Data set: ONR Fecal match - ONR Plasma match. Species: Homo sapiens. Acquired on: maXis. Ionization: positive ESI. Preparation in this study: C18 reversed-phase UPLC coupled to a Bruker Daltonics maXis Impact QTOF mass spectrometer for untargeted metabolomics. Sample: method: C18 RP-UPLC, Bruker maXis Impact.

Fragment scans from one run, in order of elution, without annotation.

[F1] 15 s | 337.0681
96.9246 -> 3.8
103.9867 -> 3.8
132.0050 -> 43.0
134.0208 -> 2.8
138.0540 -> 10.3
146.0206 -> 29.0
160.0375 -> 9.6
164.0323 -> 4.0
175.0487 -> 20.0
178.0116 -> 21.2
182.0466 -> 4.5
189.0632 -> 5.8
203.0484 -> 3.3
203.0804 -> 28.3
204.0277 -> 59.6
205.0311 -> 4.3
217.0601 -> 9.0
221.0564 -> 7.5
221.0906 -> 5.3
233.0546 -> 19.5
235.0725 -> 4.5
247.0700 -> 10.4
261.0502 -> 11.6
279.0619 -> 66.3
280.0658 -> 5.0
293.0804 -> 4.3
337.0685 -> 100.0

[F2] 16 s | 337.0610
103.9834 -> 4.7
132.0020 -> 44.4
138.0520 -> 11.9
146.0177 -> 34.4
160.0331 -> 9.1
164.0278 -> 4.7
175.0443 -> 20.2
178.0082 -> 23.8
182.0405 -> 4.8
189.0610 -> 7.0
191.0763 -> 3.3
203.0440 -> 2.9
203.0755 -> 31.5
204.0233 -> 67.1
205.0270 -> 4.0
217.0553 -> 10.1
221.0504 -> 9.0
221.0860 -> 6.2
233.0499 -> 17.3
235.0650 -> 8.1
247.0649 -> 9.1
261.0448 -> 12.9
279.0555 -> 64.4
280.0587 -> 5.9
337.0615 -> 100.0

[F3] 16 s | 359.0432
126.9718 -> 6.8
132.0020 -> 23.8
144.9839 -> 6.5
146.0187 -> 16.5
160.0327 -> 6.6
189.0599 -> 10.9
197.9743 -> 4.0
199.9895 -> 32.5
204.0243 -> 27.7
233.0478 -> 4.3
243.0341 -> 7.1
255.0313 -> 17.0
257.0452 -> 12.3
269.0473 -> 100.0
270.0485 -> 10.5
301.0388 -> 37.5
302.0414 -> 4.5
315.0512 -> 7.8
359.0439 -> 30.4

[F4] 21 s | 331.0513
138.0511 -> 4.3
139.0144 -> 5.3
144.0334 -> 6.4
146.0101 -> 5.8
154.0136 -> 4.8
156.0303 -> 7.2
158.0097 -> 6.7
162.0475 -> 4.5
174.0749 -> 6.8
181.0642 -> 11.2
182.0413 -> 17.1
183.0428 -> 6.6
195.0406 -> 4.5
196.0599 -> 11.3
197.0214 -> 5.2
197.0598 -> 4.4
199.0743 -> 17.8
203.0514 -> 5.3
207.0418 -> 10.5
212.0157 -> 4.4
213.0520 -> 6.7
225.0536 -> 23.4
243.0643 -> 23.9
269.0457 -> 11.0
271.0881 -> 39.8
287.0542 -> 11.4
329.0956 -> 100.0
331.0515 -> 8.5

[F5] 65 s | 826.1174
188.0696 -> 34.4
189.0724 -> 5.3
205.0961 -> 15.2
249.0565 -> 13.5
622.0302 -> 100.0
623.0320 -> 19.0

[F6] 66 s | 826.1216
188.0698 -> 34.8
189.0748 -> 4.3
205.0963 -> 13.4
249.0614 -> 9.5
622.0280 -> 100.0
623.0330 -> 11.2

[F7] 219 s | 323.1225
287.1481 -> 3.8
323.1228 -> 100.0

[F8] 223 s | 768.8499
141.0639 -> 13.5
145.0613 -> 24.8
159.0755 -> 28.6
175.1180 -> 17.7
185.0543 -> 13.0
187.0709 -> 70.0
242.0768 -> 15.2
256.0925 -> 18.6
274.1051 -> 40.9
295.1016 -> 11.8
313.1138 -> 32.9
331.1260 -> 21.9
359.1189 -> 11.0
389.1337 -> 13.2
428.1439 -> 12.2
445.2515 -> 77.6
446.1498 -> 15.2
446.2570 -> 21.3
460.1667 -> 16.9
574.2965 -> 42.1
575.2959 -> 24.2
645.3333 -> 100.0
646.3337 -> 32.8
647.3363 -> 11.4
758.4163 -> 52.0
759.4225 -> 16.7
759.8478 -> 10.7
768.8536 -> 32.7

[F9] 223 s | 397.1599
361.1822 -> 5.5
362.1856 -> 1.7
397.1591 -> 100.0

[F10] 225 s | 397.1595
361.1850 -> 5.3
362.1882 -> 1.2
397.1596 -> 100.0

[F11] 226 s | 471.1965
156.0747 -> 1.1
183.0981 -> 0.8
254.0997 -> 0.6
259.1168 -> 1.0
311.0858 -> 0.5
353.0913 -> 1.0
435.2202 -> 8.6
436.2251 -> 1.6
471.1965 -> 100.0

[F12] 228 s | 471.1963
113.0215 -> 0.6
183.1006 -> 0.7
259.1154 -> 1.3
285.1281 -> 0.7
305.1573 -> 0.5
435.2200 -> 12.0
436.2257 -> 2.0
471.1962 -> 100.0

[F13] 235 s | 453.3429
100.1115 -> 24.8
117.1396 -> 4.6
128.0715 -> 2.7
182.1538 -> 12.1
209.1632 -> 37.6
210.1486 -> 37.8
211.1519 -> 8.8
226.1906 -> 12.7
227.1804 -> 4.7
228.1579 -> 3.7
296.9520 -> 2.1
309.2735 -> 2.4
326.2806 -> 16.8
327.2830 -> 4.5
336.2321 -> 12.3
343.3206 -> 2.6
417.3164 -> 2.2
435.3344 -> 28.6
436.3341 -> 6.5
453.3437 -> 100.0

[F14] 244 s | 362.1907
233.0682 -> 48.3
362.1933 -> 100.0

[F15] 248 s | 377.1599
332.2402 -> 4.4
375.2026 -> 6.2
377.1618 -> 100.0

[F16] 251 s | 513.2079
397.1651 -> 1.4
417.2048 -> 1.3
453.1845 -> 3.9
454.1966 -> 1.2
455.1802 -> 1.2
468.2566 -> 1.2
477.2311 -> 7.8
478.2367 -> 2.0
479.2314 -> 1.2
513.2076 -> 100.0

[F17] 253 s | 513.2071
313.1626 -> 0.6
453.1828 -> 0.5
477.2302 -> 8.9
478.2326 -> 2.8
513.2068 -> 100.0

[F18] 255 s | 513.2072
113.0189 -> 0.6
183.0979 -> 0.7
453.1798 -> 0.6
477.2307 -> 8.9
478.2389 -> 1.5
479.2425 -> 0.5
510.3140 -> 1.0
513.2073 -> 100.0

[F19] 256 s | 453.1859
241.1028 -> 0.7
417.2085 -> 7.2
418.2112 -> 2.1
453.1861 -> 100.0

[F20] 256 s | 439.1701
233.0745 -> 1.6
301.1235 -> 1.3
380.1553 -> 1.3
403.1909 -> 7.8
404.2022 -> 2.6
439.1707 -> 100.0

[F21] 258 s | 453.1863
113.0193 -> 0.7
183.1034 -> 0.5
241.1096 -> 0.6
417.2104 -> 8.7
418.2091 -> 2.0
419.2116 -> 0.7
450.2437 -> 6.5
450.7467 -> 3.1
451.2446 -> 1.0
453.1859 -> 100.0

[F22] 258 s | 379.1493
205.1228 -> 1.1
247.0848 -> 1.4
343.1743 -> 5.6
344.1820 -> 1.4
379.1487 -> 100.0

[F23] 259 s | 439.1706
89.0614 -> 4.1
133.0849 -> 7.1
134.0853 -> 2.9
177.1116 -> 3.7
276.1935 -> 3.3
379.1515 -> 2.8
403.1924 -> 8.6
439.1720 -> 100.0

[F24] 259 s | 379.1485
252.9483 -> 0.6
343.1722 -> 5.7
344.1757 -> 1.2
379.1490 -> 100.0

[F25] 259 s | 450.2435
133.0862 -> 5.2
417.2079 -> 3.8
447.2289 -> 5.6
447.7366 -> 5.9
450.2438 -> 100.0

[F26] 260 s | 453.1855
120.0468 -> 4.4
274.2195 -> 6.1
417.2036 -> 9.0
436.2712 -> 6.0
450.2424 -> 45.5
450.7455 -> 39.5
451.2439 -> 13.8
453.1850 -> 100.0

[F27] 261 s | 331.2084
213.0963 -> 2.8
227.0822 -> 3.8
227.1190 -> 7.6
240.0917 -> 4.3
241.0922 -> 4.3
253.0967 -> 3.5
255.1120 -> 30.2
329.1912 -> 9.4
331.2087 -> 100.0

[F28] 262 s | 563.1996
253.1413 -> 0.6
275.1003 -> 0.9
285.1282 -> 0.9
345.1882 -> 1.0
346.1935 -> 1.0
389.2330 -> 0.9
453.1834 -> 0.7
491.2434 -> 2.2
492.2542 -> 0.9
527.2224 -> 10.6
528.2286 -> 2.8
529.2227 -> 3.3
530.2286 -> 0.6
563.1994 -> 100.0

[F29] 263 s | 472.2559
80.9464 -> 7.0
89.0595 -> 10.4
405.1702 -> 4.7
469.1677 -> 5.3
469.7517 -> 6.1
472.2575 -> 100.0

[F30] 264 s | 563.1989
199.0208 -> 2.2
345.1891 -> 1.8
389.2316 -> 6.8
390.2330 -> 1.7
491.2448 -> 2.4
492.2430 -> 1.3
527.2244 -> 12.0
528.2197 -> 2.9
529.2266 -> 2.8
560.2964 -> 1.0
563.1996 -> 100.0

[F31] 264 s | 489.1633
133.0853 -> 1.1
177.1075 -> 1.2
271.1494 -> 1.4
417.2079 -> 1.9
453.1895 -> 9.1
454.1946 -> 3.3
455.1835 -> 2.7
486.2292 -> 2.3
487.2572 -> 2.0
489.1620 -> 100.0

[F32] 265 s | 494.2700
455.1829 -> 4.3
456.1835 -> 3.6
491.1599 -> 85.8
492.1622 -> 25.6
492.2915 -> 5.7
494.2699 -> 100.0

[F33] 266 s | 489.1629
417.2069 -> 1.4
453.1855 -> 11.0
454.1888 -> 1.9
455.1819 -> 2.5
456.1870 -> 0.8
487.2567 -> 0.5
489.1625 -> 100.0

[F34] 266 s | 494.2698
455.1851 -> 6.1
491.1596 -> 100.0
492.1635 -> 33.2

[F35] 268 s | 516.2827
177.1122 -> 3.2
355.0436 -> 2.1
513.2699 -> 2.8
513.7812 -> 2.6
514.2677 -> 2.4
516.2822 -> 100.0

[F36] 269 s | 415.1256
343.1765 -> 1.9
379.1495 -> 6.8
415.1255 -> 100.0

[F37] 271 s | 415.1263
264.0524 -> 0.6
343.1735 -> 0.7
379.1478 -> 7.2
381.1461 -> 2.3
415.1259 -> 100.0

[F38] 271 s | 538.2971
173.0979 -> 6.5
177.1120 -> 7.1
209.1183 -> 15.5
535.1093 -> 8.4
535.7915 -> 4.3
538.2965 -> 100.0

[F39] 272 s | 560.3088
199.0194 -> 2.4
220.9317 -> 3.4
387.2120 -> 16.1
388.2191 -> 3.9
439.0922 -> 2.6
557.2968 -> 4.4
557.8041 -> 2.8
560.3093 -> 100.0

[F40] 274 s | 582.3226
579.3147 -> 3.0
579.8209 -> 1.8
582.3221 -> 100.0

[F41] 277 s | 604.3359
133.0854 -> 9.7
601.3190 -> 5.0
602.2577 -> 10.5
604.3352 -> 100.0

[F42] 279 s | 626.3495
541.0110 -> 7.6
559.0190 -> 5.5
622.0289 -> 4.7
623.0321 -> 100.0
624.0329 -> 27.6
626.3440 -> 31.2

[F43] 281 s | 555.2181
519.2435 -> 7.5
520.2473 -> 1.9
553.2943 -> 2.7
555.2178 -> 100.0

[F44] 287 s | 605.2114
300.1473 -> 2.5
569.2325 -> 5.1
570.2360 -> 3.0
571.2299 -> 2.6
605.2112 -> 100.0

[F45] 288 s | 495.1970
136.9199 -> 1.8
142.9395 -> 2.6
154.9299 -> 3.0
190.9560 -> 1.8
273.2215 -> 1.7
346.2357 -> 2.4
347.2407 -> 1.9
453.1615 -> 2.5
455.1935 -> 1.9
459.2217 -> 6.6
471.1719 -> 3.8
492.2964 -> 11.7
493.2964 -> 7.9
495.1966 -> 100.0

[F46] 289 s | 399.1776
112.9896 -> 4.5
131.0031 -> 4.3
135.0265 -> 2.9
135.0800 -> 16.0
136.0800 -> 3.7
140.0683 -> 3.4
149.0107 -> 3.0
156.0498 -> 3.1
162.0481 -> 6.5
171.0554 -> 14.4
174.0605 -> 7.6
180.0612 -> 26.2
181.0614 -> 3.3
184.0641 -> 4.0
189.0199 -> 2.7
189.0658 -> 9.9
191.1069 -> 3.2
193.0703 -> 12.0
208.0732 -> 22.5
209.0780 -> 3.2
209.1167 -> 10.3
210.0749 -> 2.7
210.1139 -> 3.6
217.0794 -> 8.5
399.1785 -> 100.0

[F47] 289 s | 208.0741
82.9793 -> 5.7
91.0538 -> 9.9
95.0475 -> 5.3
107.0480 -> 74.2
108.0512 -> 5.0
112.9897 -> 10.3
119.0467 -> 6.5
123.0370 -> 5.0
126.0212 -> 6.2
132.9952 -> 10.2
133.0633 -> 5.1
135.0794 -> 100.0
136.0826 -> 9.4
151.0046 -> 7.9
153.0378 -> 8.8
161.0549 -> 10.9
161.0945 -> 14.4
162.0442 -> 10.0
165.0540 -> 6.8
166.0775 -> 6.7
169.0152 -> 4.4
169.0645 -> 6.1
171.0550 -> 8.4
174.0622 -> 9.3
181.0619 -> 6.1
189.0220 -> 5.7
191.1050 -> 6.2
196.0871 -> 4.8

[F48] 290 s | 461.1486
112.9896 -> 4.9
207.0293 -> 5.2
267.0684 -> 4.7
285.0786 -> 6.3
297.1217 -> 4.3
323.0938 -> 12.5
341.1072 -> 54.3
342.1081 -> 16.1
359.1170 -> 11.5
397.1310 -> 8.0
415.1418 -> 100.0
416.1427 -> 29.4
417.1469 -> 4.7

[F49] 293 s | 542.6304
327.1737 -> 74.0
509.2164 -> 100.0
510.2092 -> 39.7
540.3215 -> 44.5

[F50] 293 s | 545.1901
327.1765 -> 2.2
333.1088 -> 1.5
377.1359 -> 0.7
473.2365 -> 1.9
474.2473 -> 1.1
509.2126 -> 10.5
510.2156 -> 4.2
511.2174 -> 3.4
542.3427 -> 0.7
542.6270 -> 1.5
545.1892 -> 100.0

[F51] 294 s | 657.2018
619.2273 -> 6.6
620.2269 -> 4.5
621.2287 -> 4.7
655.2036 -> 100.0
657.1987 -> 98.6
